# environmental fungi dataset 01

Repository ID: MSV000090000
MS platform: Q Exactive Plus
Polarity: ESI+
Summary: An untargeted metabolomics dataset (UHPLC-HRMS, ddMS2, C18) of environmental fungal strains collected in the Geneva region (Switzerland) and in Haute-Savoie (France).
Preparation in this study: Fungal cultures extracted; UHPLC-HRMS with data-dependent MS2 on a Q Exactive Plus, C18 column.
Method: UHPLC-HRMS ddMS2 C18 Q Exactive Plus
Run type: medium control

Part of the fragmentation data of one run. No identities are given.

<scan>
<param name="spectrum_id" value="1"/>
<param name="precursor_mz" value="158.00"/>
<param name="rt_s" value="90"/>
<mz_values>60.9875 78.9976 97.0080 98.9759 102.0920 106.9923 111.0238 116.9862 121.0075 125.0026 134.9967 139.0182 148.0184 158.0028</mz_values>
<intensity_values>14 154 470 17 17 271 12 20 13 999 16 39 18 27</intensity_values>
</scan>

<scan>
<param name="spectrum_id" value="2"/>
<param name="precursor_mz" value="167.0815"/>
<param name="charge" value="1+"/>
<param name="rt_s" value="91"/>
<mz_values>65.8914 79.0548 84.9603 102.9707 107.0859 108.0686 121.0079 121.0155 121.0285 121.0763 122.0840 123.0918 139.0180 139.0870 149.0233 149.0454 149.0709 167.0815</mz_values>
<intensity_values>29 18 83 25 8 49 38 5 12 344 148 16 67 6 52 5 232 999</intensity_values>
</scan>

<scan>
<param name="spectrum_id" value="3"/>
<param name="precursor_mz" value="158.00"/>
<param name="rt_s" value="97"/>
<mz_values>78.9976 97.0081 102.0917 106.9923 111.0234 125.0027 134.9966 139.0183 148.0186 158.0028</mz_values>
<intensity_values>145 503 20 274 18 999 15 41 25 26</intensity_values>
</scan>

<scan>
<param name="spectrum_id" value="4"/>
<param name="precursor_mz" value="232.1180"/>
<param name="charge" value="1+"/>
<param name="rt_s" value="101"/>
<mz_values>56.0503 67.0550 69.0706 70.0658 71.0498 72.0814 84.0814 85.0654 86.0970 87.0446 95.0497 102.0553 113.0600 118.0864 120.0656 129.1023 130.0497 232.1176</mz_values>
<intensity_values>84 225 60 152 97 184 70 80 141 189 163 790 987 122 999 68 55 57</intensity_values>
</scan>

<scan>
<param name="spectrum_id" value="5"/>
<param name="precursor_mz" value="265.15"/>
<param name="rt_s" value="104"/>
<mz_values>55.0551 57.0581 70.0658 72.0815 86.0969 120.0809 166.0862 219.1490</mz_values>
<intensity_values>67 10 26 999 20 136 154 13</intensity_values>
</scan>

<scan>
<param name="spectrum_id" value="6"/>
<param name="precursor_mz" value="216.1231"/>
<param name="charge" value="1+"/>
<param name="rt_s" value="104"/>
<mz_values>57.0708 67.0550 69.0706 70.0658 71.0498 84.0814 85.0654 86.0606 86.0970 95.0497 104.0710 113.0600 128.0707 129.1024 143.1180 147.1127 198.1124 216.1229</mz_values>
<intensity_values>40 189 32 28 306 119 47 986 179 157 484 999 53 80 28 34 74 333</intensity_values>
</scan>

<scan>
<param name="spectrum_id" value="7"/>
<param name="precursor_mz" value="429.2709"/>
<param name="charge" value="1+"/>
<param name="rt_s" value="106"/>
<mz_values>69.0706 70.0658 72.0816 84.0450 84.0814 86.0970 98.9846 102.0555 110.0718 116.0705 129.1024 199.1805 203.1025 217.1183 227.1753 229.1544 429.2768</mz_values>
<intensity_values>24 798 36 22 37 379 13 16 12 12 18 76 999 37 21 43 97</intensity_values>
</scan>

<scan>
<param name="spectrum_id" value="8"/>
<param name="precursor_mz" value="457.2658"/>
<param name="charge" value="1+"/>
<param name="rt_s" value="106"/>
<mz_values>55.0551 70.0659 72.0815 84.0451 84.0816 86.0971 110.0720 129.1027 148.0609 185.1648 245.1132 457.2692</mz_values>
<intensity_values>18 963 214 22 46 186 30 27 18 68 999 318</intensity_values>
</scan>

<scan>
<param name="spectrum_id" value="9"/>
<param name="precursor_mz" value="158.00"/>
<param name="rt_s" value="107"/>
<mz_values>60.9874 78.9976 97.0081 102.0916 106.9923 111.0237 121.0077 125.0027 130.0649 134.9963 139.0181 148.0180 152.9971 158.0027</mz_values>
<intensity_values>13 153 502 17 267 14 18 999 17 11 46 20 11 26</intensity_values>
</scan>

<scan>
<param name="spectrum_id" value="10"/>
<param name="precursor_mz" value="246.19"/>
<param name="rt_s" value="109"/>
<mz_values>69.0706 70.0659 70.0738 72.0815 84.0813 85.0289 86.0970 87.1003 120.0809 129.1025 132.1020 133.1054 200.1838 246.1898</mz_values>
<intensity_values>73 51 47 17 25 36 999 648 46 12 26 15 16 112</intensity_values>
</scan>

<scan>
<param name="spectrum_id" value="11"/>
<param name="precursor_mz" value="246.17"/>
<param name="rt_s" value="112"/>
<mz_values>69.0706 70.0658 71.0736 72.0815 73.0655 84.0813 86.0970 87.1003 97.0652 115.0756 132.1019 246.1694</mz_values>
<intensity_values>137 20 11 26 24 20 999 28 24 77 938 68</intensity_values>
</scan>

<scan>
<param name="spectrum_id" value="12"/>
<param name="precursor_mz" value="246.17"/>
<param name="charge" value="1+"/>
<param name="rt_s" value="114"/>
<mz_values>55.0552 69.0706 71.0738 73.0655 86.0970 87.1003 97.0653 115.0757 132.1020 246.1696</mz_values>
<intensity_values>15 134 11 22 952 19 24 81 999 84</intensity_values>
</scan>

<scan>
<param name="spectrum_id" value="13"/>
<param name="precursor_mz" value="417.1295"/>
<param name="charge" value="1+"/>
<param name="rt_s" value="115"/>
<mz_values>70.0659 72.0815 86.0971 179.0854 207.0805 217.0645 235.0753 252.1019 254.1177 269.1284 297.1234 298.1067 315.1338 343.1288 371.1238 389.1343 399.1184 417.1292</mz_values>
<intensity_values>123 77 151 84 297 50 242 111 53 377 100 47 80 999 59 175 108 571</intensity_values>
</scan>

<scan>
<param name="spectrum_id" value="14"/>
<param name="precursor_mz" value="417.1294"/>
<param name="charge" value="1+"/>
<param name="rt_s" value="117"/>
<mz_values>70.0659 72.0814 84.0814 86.0970 179.0858 207.0804 235.0755 252.1019 254.1178 269.1282 297.1227 298.1073 315.1338 343.1287 371.1233 389.1344 399.1193 417.1290</mz_values>
<intensity_values>154 81 61 258 65 264 225 114 57 366 86 57 74 999 67 227 114 633</intensity_values>
</scan>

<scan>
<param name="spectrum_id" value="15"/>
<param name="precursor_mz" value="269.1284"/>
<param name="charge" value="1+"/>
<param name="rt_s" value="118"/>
<mz_values>130.0652 140.0706 167.0729 182.0965 183.0918 192.0806 194.0967 196.0990 207.0919 208.0993 210.0913 223.1228 225.1384 235.0871 236.0942 238.0859 251.1178 269.1283</mz_values>
<intensity_values>91 39 58 43 76 41 50 151 44 47 85 135 29 56 207 66 537 999</intensity_values>
</scan>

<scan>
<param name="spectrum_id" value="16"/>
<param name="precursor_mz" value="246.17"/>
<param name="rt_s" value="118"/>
<mz_values>55.0550 69.0706 70.0658 72.0815 73.0655 86.0970 87.1003 97.0653 115.0756 120.0810 132.1020 246.1697</mz_values>
<intensity_values>21 137 18 11 20 994 37 23 87 16 999 103</intensity_values>
</scan>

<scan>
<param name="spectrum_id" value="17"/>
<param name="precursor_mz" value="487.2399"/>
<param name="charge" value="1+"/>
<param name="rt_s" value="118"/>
<mz_values>69.0705 70.0659 72.0813 84.0449 84.0814 86.0970 110.0717 129.1021 148.0607 225.1227 245.1132 487.2369</mz_values>
<intensity_values>26 746 34 20 47 340 11 10 10 10 999 152</intensity_values>
</scan>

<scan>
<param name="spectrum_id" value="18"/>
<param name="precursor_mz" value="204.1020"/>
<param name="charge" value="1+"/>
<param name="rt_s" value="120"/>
<mz_values>84.0814 86.0970 129.1022 160.0754 161.0835 189.0783 204.1019</mz_values>
<intensity_values>21 23 7 14 198 155 999</intensity_values>
</scan>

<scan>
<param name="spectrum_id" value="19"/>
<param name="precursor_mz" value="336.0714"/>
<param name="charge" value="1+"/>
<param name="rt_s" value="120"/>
<mz_values>70.0658 72.0814 91.0547 103.0546 116.0346 119.0494 121.0650 143.1178 147.0440 149.0597 171.1127 175.0391 177.0546 192.0653 203.0338 210.0760 221.0444 308.0764</mz_values>
<intensity_values>41 69 38 70 54 92 98 37 134 69 36 54 190 47 165 194 999 260</intensity_values>
</scan>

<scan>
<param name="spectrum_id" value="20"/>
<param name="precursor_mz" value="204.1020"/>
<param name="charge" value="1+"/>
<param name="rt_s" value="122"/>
<mz_values>84.0814 86.0970 120.0808 129.1023 158.1176 160.0753 161.0835 189.0784 204.1019</mz_values>
<intensity_values>22 21 16 11 11 16 174 125 999</intensity_values>
</scan>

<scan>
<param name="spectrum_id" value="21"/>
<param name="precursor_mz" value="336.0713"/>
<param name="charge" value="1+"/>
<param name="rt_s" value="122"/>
<mz_values>70.0659 72.0815 99.0081 103.0546 116.0346 119.0493 121.0651 131.0493 147.0440 149.0597 164.0705 175.0384 177.0546 192.0650 203.0337 210.0760 221.0444 308.0764</mz_values>
<intensity_values>43 61 36 82 50 94 111 35 120 57 39 48 148 40 166 177 999 294</intensity_values>
</scan>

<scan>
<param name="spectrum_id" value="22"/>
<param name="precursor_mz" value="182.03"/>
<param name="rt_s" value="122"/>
<mz_values>69.0342 79.0184 86.0065 116.9666 123.0141 124.0218 125.0297 126.0373 129.9958 130.9819 136.0215 136.0758 139.9821 152.0165 158.9770 164.0164 165.0548 182.0270</mz_values>
<intensity_values>8 21 48 34 10 42 11 10 30 20 104 24 27 42 15 690 9 999</intensity_values>
</scan>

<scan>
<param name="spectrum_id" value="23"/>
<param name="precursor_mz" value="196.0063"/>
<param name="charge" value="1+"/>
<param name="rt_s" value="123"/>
<mz_values>51.9407 58.9959 80.0500 97.0110 122.0061 123.0138 124.0217 126.0009 130.9820 131.9513 149.9616 150.0008 152.0163 171.0132 172.9772 177.9957 196.0063</mz_values>
<intensity_values>9 16 15 9 74 44 113 9 22 8 13 56 43 10 11 121 999</intensity_values>
</scan>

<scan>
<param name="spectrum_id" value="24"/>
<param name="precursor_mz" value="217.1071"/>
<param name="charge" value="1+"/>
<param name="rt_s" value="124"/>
<mz_values>55.0551 59.0499 70.0660 83.0498 85.0654 87.0447 89.0240 89.0603 99.0444 101.0602 111.0444 113.0600 127.0755 129.0548 155.0702 173.0809 199.0963 217.1070</mz_values>
<intensity_values>122 30 27 393 32 30 36 155 27 167 637 64 58 199 846 999 129 927</intensity_values>
</scan>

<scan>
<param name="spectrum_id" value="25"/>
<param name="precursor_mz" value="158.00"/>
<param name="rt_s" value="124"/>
<mz_values>60.9875 78.9977 86.0971 97.0081 102.0919 106.9923 111.0235 121.0078 125.0027 130.0079 139.0181 148.0186 158.0027</mz_values>
<intensity_values>12 153 12 478 15 290 16 19 999 10 42 25 26</intensity_values>
</scan>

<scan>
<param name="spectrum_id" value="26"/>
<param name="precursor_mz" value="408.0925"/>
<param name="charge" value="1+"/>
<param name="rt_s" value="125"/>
<mz_values>70.0658 72.0814 84.0815 86.0970 99.0081 160.0519 203.0707 205.0496 223.0601 227.1744 231.0650 247.0604 248.0922 249.0755 275.0550 293.0654 364.1029 390.0823</mz_values>
<intensity_values>122 55 49 162 36 71 59 208 546 37 207 35 54 65 241 999 86 37</intensity_values>
</scan>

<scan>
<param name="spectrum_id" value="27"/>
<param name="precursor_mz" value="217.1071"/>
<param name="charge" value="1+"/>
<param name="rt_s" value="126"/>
<mz_values>55.0551 59.0500 67.0550 83.0498 85.0653 87.0448 89.0238 89.0603 99.0445 101.0601 111.0444 113.0601 127.0757 129.0547 155.0702 173.0809 199.0963 217.1070</mz_values>
<intensity_values>191 26 17 370 29 26 27 162 24 183 719 55 56 162 882 999 110 956</intensity_values>
</scan>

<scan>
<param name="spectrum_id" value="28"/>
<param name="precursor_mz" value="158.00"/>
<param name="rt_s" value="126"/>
<mz_values>56.9657 60.9876 78.9977 95.0497 97.0081 102.0919 106.9923 111.0237 120.0240 121.0078 124.0465 125.0027 130.0078 139.0181 148.0187 158.0033</mz_values>
<intensity_values>12 12 159 12 495 17 305 16 11 16 13 999 14 37 25 24</intensity_values>
</scan>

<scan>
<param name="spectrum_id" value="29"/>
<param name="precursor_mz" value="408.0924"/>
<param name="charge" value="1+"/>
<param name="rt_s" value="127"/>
<mz_values>70.0659 86.0971 91.0550 99.0081 149.0604 160.0519 188.0463 201.0550 203.0703 205.0495 223.0601 231.0653 247.0604 248.0916 249.0758 275.0550 293.0654 364.1024</mz_values>
<intensity_values>35 36 31 35 27 70 32 39 51 205 506 180 41 55 77 220 999 102</intensity_values>
</scan>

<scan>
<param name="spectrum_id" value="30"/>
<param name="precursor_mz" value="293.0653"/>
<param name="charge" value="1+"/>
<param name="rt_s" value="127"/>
<mz_values>70.0659 86.0971 91.0548 115.0546 132.0569 145.0651 160.0519 188.0466 201.0548 203.0703 216.0417 231.0652 233.0443 237.0389 247.0602 249.0757 275.0550 293.0656</mz_values>
<intensity_values>54 44 49 60 36 44 162 40 52 74 37 542 46 35 139 49 646 999</intensity_values>
</scan>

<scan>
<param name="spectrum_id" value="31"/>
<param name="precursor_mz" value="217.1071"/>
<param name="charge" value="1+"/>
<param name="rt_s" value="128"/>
<mz_values>55.0551 83.0498 85.0653 87.0446 89.0239 89.0603 100.0398 101.0602 111.0444 113.0597 118.0653 127.0753 129.0548 155.0702 173.0809 175.0866 199.0965 217.1070</mz_values>
<intensity_values>218 368 21 26 30 175 81 173 689 53 25 50 192 846 999 43 141 980</intensity_values>
</scan>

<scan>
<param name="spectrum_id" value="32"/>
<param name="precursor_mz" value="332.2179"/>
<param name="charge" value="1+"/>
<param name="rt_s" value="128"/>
<mz_values>60.0452 69.0706 70.0658 72.0815 84.0814 86.0970 87.0559 95.0608 120.0808 128.1071 132.1020 151.0756 173.1284 201.1232 219.1338 286.1182 314.2077 332.2177</mz_values>
<intensity_values>165 62 116 26 33 999 34 29 39 31 109 51 556 603 276 132 39 165</intensity_values>
</scan>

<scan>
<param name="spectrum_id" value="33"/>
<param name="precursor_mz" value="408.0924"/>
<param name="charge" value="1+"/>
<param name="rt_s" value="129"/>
<mz_values>70.0657 86.0969 99.0081 160.0517 188.0466 201.0553 203.0703 205.0495 216.0422 223.0600 231.0650 247.0598 248.0919 249.0754 275.0549 293.0654 364.1023 390.0806</mz_values>
<intensity_values>50 33 30 61 30 30 35 196 27 499 188 44 61 68 210 999 103 31</intensity_values>
</scan>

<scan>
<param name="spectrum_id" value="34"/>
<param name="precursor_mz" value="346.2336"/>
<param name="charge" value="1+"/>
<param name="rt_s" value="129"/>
<mz_values>56.0503 69.0705 70.0658 72.0815 74.0607 84.0449 84.0814 86.0970 101.0712 120.0810 132.1017 142.1225 187.1440 197.1283 215.1389 233.1494 328.2234 346.2367</mz_values>
<intensity_values>69 98 257 49 337 43 78 999 25 26 85 113 550 39 806 308 50 195</intensity_values>
</scan>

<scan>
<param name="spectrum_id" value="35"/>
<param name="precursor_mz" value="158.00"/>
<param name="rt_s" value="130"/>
<mz_values>60.9874 78.9976 97.0080 102.0919 106.9923 111.0237 121.0079 125.0026 127.0070 139.0180 148.0182 158.0029</mz_values>
<intensity_values>16 163 474 13 282 15 13 999 11 44 28 24</intensity_values>
</scan>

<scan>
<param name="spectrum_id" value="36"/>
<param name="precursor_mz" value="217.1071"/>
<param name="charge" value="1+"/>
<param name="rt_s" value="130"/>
<mz_values>55.0551 59.0499 70.0660 83.0498 85.0654 87.0445 89.0240 89.0602 99.0442 101.0601 111.0444 113.0599 127.0754 129.0547 155.0702 173.0808 199.0963 217.1069</mz_values>
<intensity_values>144 26 23 357 26 28 32 169 22 161 606 49 52 192 859 966 118 999</intensity_values>
</scan>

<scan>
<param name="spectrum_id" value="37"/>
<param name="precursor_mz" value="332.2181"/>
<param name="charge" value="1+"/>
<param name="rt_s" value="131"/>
<mz_values>60.0452 69.0707 70.0659 72.0815 84.0813 86.0970 87.0559 120.0810 125.1074 128.1071 132.1019 155.1184 173.1285 201.1232 219.1338 286.1198 314.2073 332.2179</mz_values>
<intensity_values>129 11 127 31 26 999 15 60 14 30 125 16 441 540 308 26 41 172</intensity_values>
</scan>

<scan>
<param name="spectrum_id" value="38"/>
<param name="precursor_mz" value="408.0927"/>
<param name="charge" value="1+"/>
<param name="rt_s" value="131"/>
<mz_values>70.0659 72.0815 86.0971 91.0548 120.0809 160.0518 166.0861 201.0540 203.0703 205.0494 223.0601 231.0652 247.0605 248.0918 249.0758 275.0551 293.0655 364.1022</mz_values>
<intensity_values>104 37 106 41 57 52 37 43 56 232 515 215 52 66 79 228 999 101</intensity_values>
</scan>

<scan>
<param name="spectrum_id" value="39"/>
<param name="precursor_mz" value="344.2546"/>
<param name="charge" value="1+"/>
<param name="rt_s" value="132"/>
<mz_values>55.0550 66.0679 66.0717 69.0705 70.0659 72.0815 84.0445 84.0813 86.0970 120.0807 129.1024 132.1019 185.1647 199.1807 213.1595 227.1748 231.1696 344.2553</mz_values>
<intensity_values>25 25 62 67 189 444 18 48 999 24 23 20 483 84 581 83 49 81</intensity_values>
</scan>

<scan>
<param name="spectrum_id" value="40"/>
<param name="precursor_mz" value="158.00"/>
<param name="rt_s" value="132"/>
<mz_values>60.9875 78.9977 97.0081 102.0920 106.9924 111.0232 120.0237 125.0027 130.0080 139.0181 148.0183 158.0029</mz_values>
<intensity_values>11 163 505 17 283 11 12 999 11 44 24 25</intensity_values>
</scan>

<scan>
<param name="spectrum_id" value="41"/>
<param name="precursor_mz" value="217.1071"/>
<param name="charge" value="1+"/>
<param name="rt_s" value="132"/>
<mz_values>55.0551 67.0550 70.0659 83.0498 85.0653 87.0446 89.0236 89.0602 99.0444 101.0601 111.0444 113.0600 127.0756 129.0547 155.0702 173.0809 199.0966 217.1069</mz_values>
<intensity_values>175 24 34 359 35 32 29 147 27 174 622 58 61 202 831 944 134 999</intensity_values>
</scan>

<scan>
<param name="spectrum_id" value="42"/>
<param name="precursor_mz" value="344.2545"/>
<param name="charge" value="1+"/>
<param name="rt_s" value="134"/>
<mz_values>55.0551 69.0706 70.0660 72.0815 84.0813 86.0971 120.0810 132.1021 185.1650 199.1802 213.1597 227.1756 231.1703 245.1860 344.2549</mz_values>
<intensity_values>26 43 48 485 17 999 26 29 535 23 739 28 84 27 122</intensity_values>
</scan>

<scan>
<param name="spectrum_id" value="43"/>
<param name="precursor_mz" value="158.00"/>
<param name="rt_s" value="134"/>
<mz_values>60.9875 72.0815 78.9977 97.0081 102.0919 106.9923 111.0238 121.0078 125.0027 139.0182 144.0258 148.0185 152.9975 158.0029</mz_values>
<intensity_values>16 16 150 491 16 296 15 15 999 51 10 27 11 26</intensity_values>
</scan>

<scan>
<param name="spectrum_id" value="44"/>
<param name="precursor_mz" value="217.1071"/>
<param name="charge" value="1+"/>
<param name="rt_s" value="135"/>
<mz_values>55.0551 59.0499 70.0659 83.0498 83.0860 85.0653 87.0449 89.0603 99.0444 101.0601 111.0444 113.0600 127.0755 129.0548 155.0702 173.0809 199.0964 217.1069</mz_values>
<intensity_values>175 23 46 326 23 25 24 152 33 187 661 54 62 177 883 999 140 993</intensity_values>
</scan>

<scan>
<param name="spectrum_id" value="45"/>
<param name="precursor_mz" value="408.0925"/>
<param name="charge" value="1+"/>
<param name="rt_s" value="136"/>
<mz_values>70.0658 72.0815 84.0451 84.0814 86.0971 120.0810 132.1021 188.0467 203.0705 205.0497 223.0602 231.0650 243.1338 248.0922 249.0750 275.0551 293.0655 364.1039</mz_values>
<intensity_values>215 85 87 70 370 258 84 34 53 224 544 174 97 73 66 264 999 110</intensity_values>
</scan>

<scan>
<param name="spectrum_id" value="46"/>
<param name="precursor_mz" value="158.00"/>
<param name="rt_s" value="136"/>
<mz_values>60.9874 78.9976 97.0081 102.0919 106.9923 111.0235 121.0077 125.0027 127.0065 139.0181 148.0184 158.0030</mz_values>
<intensity_values>14 148 473 19 285 13 14 999 10 46 21 28</intensity_values>
</scan>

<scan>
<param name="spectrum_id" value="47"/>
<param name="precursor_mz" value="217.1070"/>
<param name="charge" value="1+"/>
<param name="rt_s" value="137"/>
<mz_values>55.0550 66.0590 66.0628 70.0658 83.0497 89.0602 98.0604 101.0601 111.0444 113.0599 127.0756 129.0547 130.0321 155.0702 173.0136 173.0808 199.0969 217.1070</mz_values>
<intensity_values>246 33 61 62 431 180 54 179 703 73 57 205 49 953 48 999 112 933</intensity_values>
</scan>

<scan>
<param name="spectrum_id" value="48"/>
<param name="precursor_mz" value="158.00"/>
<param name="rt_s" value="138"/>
<mz_values>60.9874 78.9977 97.0081 102.0917 106.9923 111.0234 121.0076 125.0027 130.0080 139.0181 148.0185 158.0028</mz_values>
<intensity_values>13 157 486 15 277 16 12 999 11 47 19 30</intensity_values>
</scan>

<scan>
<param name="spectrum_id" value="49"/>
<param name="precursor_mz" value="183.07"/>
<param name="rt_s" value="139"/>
<mz_values>56.9431 70.0656 72.9378 79.0545 81.0706 90.9482 97.9690 105.0337 109.0650 113.9640 123.0805 131.9743 137.0595 141.9586 155.9746 159.9691 165.0546 177.9565</mz_values>
<intensity_values>85 12 106 18 37 60 17 16 35 503 18 235 15 127 21 178 999 16</intensity_values>
</scan>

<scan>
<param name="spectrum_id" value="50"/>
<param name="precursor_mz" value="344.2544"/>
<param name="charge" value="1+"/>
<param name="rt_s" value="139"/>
<mz_values>50.0594 55.0550 69.0710 70.0659 71.0692 72.0815 84.0814 86.0970 120.0814 129.1022 132.1024 185.1647 213.1597 231.1703 244.1785 337.1848 344.2531</mz_values>
<intensity_values>13 31 25 195 16 584 26 999 30 24 28 753 696 90 13 14 120</intensity_values>
</scan>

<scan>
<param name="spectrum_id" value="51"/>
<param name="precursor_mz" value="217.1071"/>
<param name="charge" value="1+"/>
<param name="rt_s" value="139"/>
<mz_values>55.0550 70.0658 83.0498 89.0602 98.0605 101.0602 111.0444 113.0599 127.0753 129.0546 129.0699 130.0320 144.0808 155.0702 173.0132 173.0808 199.0973 217.1068</mz_values>
<intensity_values>189 61 399 170 61 164 602 60 61 158 24 33 29 903 33 999 140 989</intensity_values>
</scan>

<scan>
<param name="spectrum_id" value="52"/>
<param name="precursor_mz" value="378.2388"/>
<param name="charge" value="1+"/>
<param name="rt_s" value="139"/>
<mz_values>55.0550 69.0705 70.0659 72.0815 84.0813 86.0970 120.0811 166.0862 185.1648 213.1597 219.1487 247.1420 265.1548 378.2387</mz_values>
<intensity_values>43 62 98 461 16 999 144 74 519 662 11 11 51 144</intensity_values>
</scan>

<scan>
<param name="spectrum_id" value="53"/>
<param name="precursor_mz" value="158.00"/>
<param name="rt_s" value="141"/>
<mz_values>60.9874 78.9977 97.0081 106.9923 111.0236 121.0077 125.0027 130.0079 139.0181 148.0186 158.0027</mz_values>
<intensity_values>11 146 510 274 16 14 999 12 39 22 32</intensity_values>
</scan>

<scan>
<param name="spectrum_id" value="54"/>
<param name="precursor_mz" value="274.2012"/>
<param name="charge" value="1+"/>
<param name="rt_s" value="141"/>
<mz_values>55.0551 65.9149 71.0736 86.0970 97.1017 125.0962 132.1020 274.2011</mz_values>
<intensity_values>27 12 13 999 18 16 908 222</intensity_values>
</scan>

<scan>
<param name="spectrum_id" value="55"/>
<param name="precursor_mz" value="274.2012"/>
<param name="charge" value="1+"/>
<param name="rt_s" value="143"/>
<mz_values>55.0551 71.0737 86.0970 97.1017 125.0963 132.1020 274.2010</mz_values>
<intensity_values>32 12 999 19 19 923 252</intensity_values>
</scan>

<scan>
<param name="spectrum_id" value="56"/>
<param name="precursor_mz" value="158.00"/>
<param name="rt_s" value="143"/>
<mz_values>60.9875 78.9977 97.0081 102.0918 106.9923 111.0237 121.0079 125.0027 130.0081 139.0182 148.0183 158.0027</mz_values>
<intensity_values>10 145 486 10 260 18 13 999 13 44 29 24</intensity_values>
</scan>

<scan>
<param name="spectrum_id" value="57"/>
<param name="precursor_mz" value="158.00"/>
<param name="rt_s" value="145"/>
<mz_values>60.9873 78.9977 97.0081 102.0917 106.9923 111.0235 121.0078 125.0027 130.0079 139.0181 148.0184 158.0023</mz_values>
<intensity_values>15 155 506 13 264 12 18 999 14 44 23 27</intensity_values>
</scan>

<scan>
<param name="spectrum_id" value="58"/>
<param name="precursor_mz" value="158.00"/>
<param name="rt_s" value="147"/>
<mz_values>60.9875 72.0814 78.9977 97.0081 98.0606 102.0919 106.9923 111.0234 125.0027 130.0078 139.0181 140.0706 148.0185 158.0031</mz_values>
<intensity_values>14 21 151 514 11 14 296 15 999 13 46 13 27 26</intensity_values>
</scan>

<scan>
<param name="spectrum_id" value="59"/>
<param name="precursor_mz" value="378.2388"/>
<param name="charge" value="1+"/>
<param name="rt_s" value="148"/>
<mz_values>55.0551 70.0659 72.0815 84.0813 86.0972 103.0547 120.0810 132.1021 185.1652 191.7791 213.1602 219.1489 231.1718 247.1442 300.1493 378.2403</mz_values>
<intensity_values>21 290 393 27 252 25 999 29 91 20 109 428 20 484 18 125</intensity_values>
</scan>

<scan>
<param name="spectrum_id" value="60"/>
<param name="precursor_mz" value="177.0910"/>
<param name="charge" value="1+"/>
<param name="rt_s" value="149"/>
<mz_values>79.0549 91.0548 93.0704 95.0496 105.0703 115.0546 116.0623 117.0702 129.0700 131.0856 133.1012 135.0443 141.0699 144.0570 149.0234 149.0963 159.0804 177.0909</mz_values>
<intensity_values>42 504 124 27 175 48 95 57 75 999 62 42 71 100 55 35 301 163</intensity_values>
</scan>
